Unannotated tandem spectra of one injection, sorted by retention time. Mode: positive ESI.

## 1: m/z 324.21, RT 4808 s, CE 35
DOMINANT | 268.10

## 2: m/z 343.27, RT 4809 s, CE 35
DOMINANT | 326.21
TRACE | 308.24

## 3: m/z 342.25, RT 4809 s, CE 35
DOMINANT | 324.23
TRACE | 248.19

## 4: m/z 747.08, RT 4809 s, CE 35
DOMINANT | 386.99, 581.09, 715.52, 728.16, 729.12
MAJOR | 455.15, 583.94, 588.18, 718.25, 740.61

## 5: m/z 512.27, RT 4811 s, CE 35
DOMINANT | 493.74, 494.95
MAJOR | 221.01, 283.38, 371.42, 454.83, 466.09, 476.58, 481.31, 495.63

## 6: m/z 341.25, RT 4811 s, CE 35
DOMINANT | 324.23

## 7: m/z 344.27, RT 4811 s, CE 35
DOMINANT | 326.16

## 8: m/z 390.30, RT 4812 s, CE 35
DOMINANT | 341.20
MINOR | 358.67, 359.36

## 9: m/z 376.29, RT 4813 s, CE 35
DOMINANT | 327.27, 341.13, 358.41, 359.26
MAJOR | 357.46
MINOR | 150.99, 305.23, 328.37, 334.34, 366.95

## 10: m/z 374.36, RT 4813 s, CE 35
DOMINANT | 326.42
MAJOR | 356.30
MINOR | 122.00, 319.27, 338.44, 358.23

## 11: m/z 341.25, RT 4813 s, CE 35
DOMINANT | 324.25

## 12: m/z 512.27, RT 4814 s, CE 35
DOMINANT | 494.19
MAJOR | 267.05, 427.32, 458.39, 465.89, 476.12, 488.47, 493.24, 495.25
MINOR | 171.32

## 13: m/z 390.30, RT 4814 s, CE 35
DOMINANT | 341.28
MINOR | 359.15
TRACE | 355.21

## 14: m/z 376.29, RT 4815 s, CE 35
DOMINANT | 327.21
MAJOR | 328.40, 341.27, 357.50, 358.33, 359.19
MINOR | 151.04, 335.15, 339.44, 340.24

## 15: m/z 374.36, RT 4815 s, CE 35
DOMINANT | 326.34, 356.34
MINOR | 121.98, 338.43, 358.23

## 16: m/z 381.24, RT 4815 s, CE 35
DOMINANT | 363.19
MINOR | 308.28
TRACE | 372.02

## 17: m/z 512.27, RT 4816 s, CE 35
DOMINANT | 494.46, 495.21
MAJOR | 195.14, 470.55, 493.74
MINOR | 201.12, 372.23, 410.23, 467.24, 484.44

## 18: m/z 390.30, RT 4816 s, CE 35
DOMINANT | 341.26
MINOR | 359.03
TRACE | 372.20

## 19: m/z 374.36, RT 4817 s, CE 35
DOMINANT | 326.32
MAJOR | 356.36
MINOR | 121.99, 338.35

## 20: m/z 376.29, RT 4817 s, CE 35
DOMINANT | 327.30
MAJOR | 341.27, 357.40, 358.47, 359.24
MINOR | 122.95, 305.62, 328.28, 340.49, 367.75

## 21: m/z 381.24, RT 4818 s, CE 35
DOMINANT | 363.27
MINOR | 308.26, 364.45
TRACE | 345.43

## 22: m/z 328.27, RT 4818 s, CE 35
DOMINANT | 310.16
MINOR | 250.22, 282.24
TRACE | 228.00, 292.27, 297.02, 311.02

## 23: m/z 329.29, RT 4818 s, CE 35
DOMINANT | 311.26
MINOR | 174.82, 181.08, 250.95, 252.96, 283.07, 287.85, 292.97, 297.32, 310.56

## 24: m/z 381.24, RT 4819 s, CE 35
DOMINANT | 363.25
MAJOR | 308.30
MINOR | 335.20
TRACE | 307.25, 364.33

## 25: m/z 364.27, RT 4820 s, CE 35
DOMINANT | 332.99, 346.05, 347.12, 355.90
MAJOR | 108.80, 300.99, 355.25, 364.46
MINOR | 188.75, 223.09

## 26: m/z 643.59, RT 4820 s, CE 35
DOMINANT | 335.50, 625.50
MAJOR | 353.03, 395.45, 597.45
MINOR | 336.51, 586.49, 600.02, 608.11, 626.34

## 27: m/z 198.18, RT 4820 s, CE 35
DOMINANT | 82.87, 96.87, 106.92
MAJOR | 68.96, 80.91, 92.92, 94.93, 114.00, 120.98, 127.99

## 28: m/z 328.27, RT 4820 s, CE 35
DOMINANT | 310.13
MINOR | 214.06, 250.14, 282.26, 292.24, 311.13

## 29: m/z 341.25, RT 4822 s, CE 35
DOMINANT | 325.21

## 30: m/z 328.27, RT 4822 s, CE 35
DOMINANT | 310.15
MINOR | 250.18, 282.16

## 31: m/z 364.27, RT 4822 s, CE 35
DOMINANT | 346.20, 347.04, 355.58
MAJOR | 320.66, 332.60
MINOR | 123.05, 174.78, 223.17, 308.28, 318.37

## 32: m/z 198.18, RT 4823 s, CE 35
DOMINANT | 82.76, 96.85, 106.92, 121.01
MAJOR | 68.90, 80.92, 92.89, 94.91, 110.92, 180.04

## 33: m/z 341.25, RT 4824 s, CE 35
DOMINANT | 325.21

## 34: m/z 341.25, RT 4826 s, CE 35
DOMINANT | 325.20

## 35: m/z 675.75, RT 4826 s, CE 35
DOMINANT | 657.44, 658.30
MAJOR | 391.48, 408.20, 473.94, 616.53, 639.18
MINOR | 543.13, 547.23, 640.37

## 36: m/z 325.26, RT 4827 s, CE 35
DOMINANT | 269.21
MAJOR | 307.24
MINOR | 247.23, 268.08
TRACE | 109.01, 171.02

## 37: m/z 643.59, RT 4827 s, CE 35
DOMINANT | 335.56, 336.50, 529.07, 596.12, 607.32, 625.29
MAJOR | 338.85, 622.92, 625.91
MINOR | 585.54

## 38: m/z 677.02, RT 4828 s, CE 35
DOMINANT | 640.91, 653.62, 659.54
MAJOR | 309.23, 550.37, 608.75, 617.69, 619.16, 633.37, 658.79

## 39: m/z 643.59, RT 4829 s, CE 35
DOMINANT | 336.44
MAJOR | 309.76, 337.66, 390.11, 394.12, 397.21, 462.35, 559.32, 625.21, 625.96

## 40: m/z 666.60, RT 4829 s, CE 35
DOMINANT | 384.97, 617.28, 648.12, 649.32
MAJOR | 311.64, 428.53, 557.29, 571.24, 603.37, 647.16

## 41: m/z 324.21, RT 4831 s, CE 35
DOMINANT | 268.14

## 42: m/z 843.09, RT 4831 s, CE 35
DOMINANT | 810.28
MAJOR | 453.86, 499.13, 512.12, 523.21, 745.35, 779.39, 799.69, 806.26, 824.56

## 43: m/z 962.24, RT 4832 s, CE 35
DOMINANT | 709.35, 854.42, 925.97
MAJOR | 944.37, 958.18
MINOR | 399.13, 701.45, 943.62

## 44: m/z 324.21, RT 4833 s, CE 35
DOMINANT | 268.09

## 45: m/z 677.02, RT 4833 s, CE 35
DOMINANT | 658.45, 659.30
MINOR | 410.72, 417.31, 451.12, 575.30, 581.35, 609.02, 610.63, 617.54

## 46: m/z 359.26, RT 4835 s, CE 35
DOMINANT | 341.20
MINOR | 251.23, 265.01, 323.18, 340.33

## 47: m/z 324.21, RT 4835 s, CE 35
DOMINANT | 268.09

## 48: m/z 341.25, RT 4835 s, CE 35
DOMINANT | 324.17
TRACE | 248.30

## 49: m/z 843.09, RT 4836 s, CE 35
DOMINANT | 307.26, 671.12, 787.27, 796.50, 799.51
MAJOR | 281.15, 471.34, 502.50, 592.14, 824.10

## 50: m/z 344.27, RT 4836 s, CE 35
DOMINANT | 326.18
MINOR | 327.05

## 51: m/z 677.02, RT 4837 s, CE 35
DOMINANT | 658.70
MINOR | 249.11, 310.55, 354.87, 418.18, 540.18, 631.09, 648.25, 649.46, 659.46

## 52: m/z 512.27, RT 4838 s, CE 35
DOMINANT | 494.39, 495.32
MINOR | 177.04, 281.83, 311.09, 327.29, 371.29, 466.14, 476.05, 477.11

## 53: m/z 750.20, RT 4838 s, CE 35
DOMINANT | 731.79
MAJOR | 407.12, 687.05, 703.51, 712.64
MINOR | 421.01, 432.26, 575.22, 615.89, 680.16

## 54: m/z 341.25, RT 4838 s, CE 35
DOMINANT | 324.21
MINOR | 306.26

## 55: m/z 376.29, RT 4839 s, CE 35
DOMINANT | 341.21, 358.95
MAJOR | 151.05
MINOR | 308.34, 327.15, 335.17, 340.55, 345.76, 346.96, 357.86

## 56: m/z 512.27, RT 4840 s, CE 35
DOMINANT | 476.28, 477.40, 494.65, 495.30
MAJOR | 241.17, 325.32, 467.23, 469.18, 480.33, 490.31

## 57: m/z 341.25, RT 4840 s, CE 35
DOMINANT | 324.20
TRACE | 248.30

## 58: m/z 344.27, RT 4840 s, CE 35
DOMINANT | 326.18
MINOR | 308.37

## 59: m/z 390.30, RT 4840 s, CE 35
DOMINANT | 341.22
MINOR | 359.17
TRACE | 372.23

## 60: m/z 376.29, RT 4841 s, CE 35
DOMINANT | 341.27
MAJOR | 327.21, 357.73, 358.51
MINOR | 305.43, 308.27, 334.63, 339.49, 359.30, 364.28

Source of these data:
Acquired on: LTQ-FT (Thermo Fisher Scientific)
Sample: a blank or control run
Dataset: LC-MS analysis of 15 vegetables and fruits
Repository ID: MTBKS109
